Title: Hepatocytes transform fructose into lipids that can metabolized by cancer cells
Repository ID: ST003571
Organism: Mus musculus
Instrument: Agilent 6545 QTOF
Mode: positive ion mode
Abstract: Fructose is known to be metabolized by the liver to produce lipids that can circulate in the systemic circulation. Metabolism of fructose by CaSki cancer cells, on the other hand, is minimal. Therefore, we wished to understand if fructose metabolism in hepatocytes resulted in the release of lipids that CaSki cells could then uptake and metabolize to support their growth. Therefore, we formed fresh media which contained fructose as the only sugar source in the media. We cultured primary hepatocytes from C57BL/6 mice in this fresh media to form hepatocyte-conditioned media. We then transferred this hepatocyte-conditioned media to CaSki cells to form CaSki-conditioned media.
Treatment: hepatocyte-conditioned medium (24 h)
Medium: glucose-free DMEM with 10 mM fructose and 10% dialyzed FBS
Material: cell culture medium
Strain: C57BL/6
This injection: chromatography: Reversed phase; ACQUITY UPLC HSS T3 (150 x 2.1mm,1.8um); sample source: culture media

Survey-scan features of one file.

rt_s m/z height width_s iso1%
72 748.8 1.2e3 5 -
76 385.3 1.4e3 3 -
76 768.5 5.8e2 2 -
76 485.4 2.6e3 3 28
77 384.8 2.8e3 3 -
77 1171.3 1.5e3 4 39
78 990.4 3.0e3 4 42
78 1149.3 2.8e3 4 42
78 995.3 1.4e3 4 42
78 973.3 2.5e3 4 41
79 258.1 2.9e4 4 9
79 159.1 3.1e3 3 12
79 184.1 1.9e3 4 -
79 166.1 9.3e2 4 -
79 169.1 8.0e2 5 -
79 233.1 5.8e2 5 -
80 202.2 5.1e3 2 13
80 192.2 4.3e3 2 11
80 176.1 3.8e3 3 -
80 182.1 1.3e3 4 -
80 185.1 1.1e3 1 -
80 302.2 8.0e2 4 -
80 402.1 5.9e2 3 -
80 153.1 5.8e2 7 -
80 171.1 5.7e2 3 -
80 175.1 3.2e3 4 -
80 165.1 2.0e3 3 -
80 315.1 1.9e3 3 -
80 154.1 1.7e3 4 18
80 242.9 1.1e3 3 -
80 169.1 1.0e3 4 -
80 166.1 9.9e2 9 -
80 165.1 9.4e2 5 -
80 151.1 9.3e2 3 -
80 175.1 9.0e2 2 -
80 264.9 6.8e2 2 -
80 239.2 6.2e2 4 -
80 164.1 6.0e2 4 -
80 198.1 5.7e2 5 -
81 174.1 1.9e3 3 -
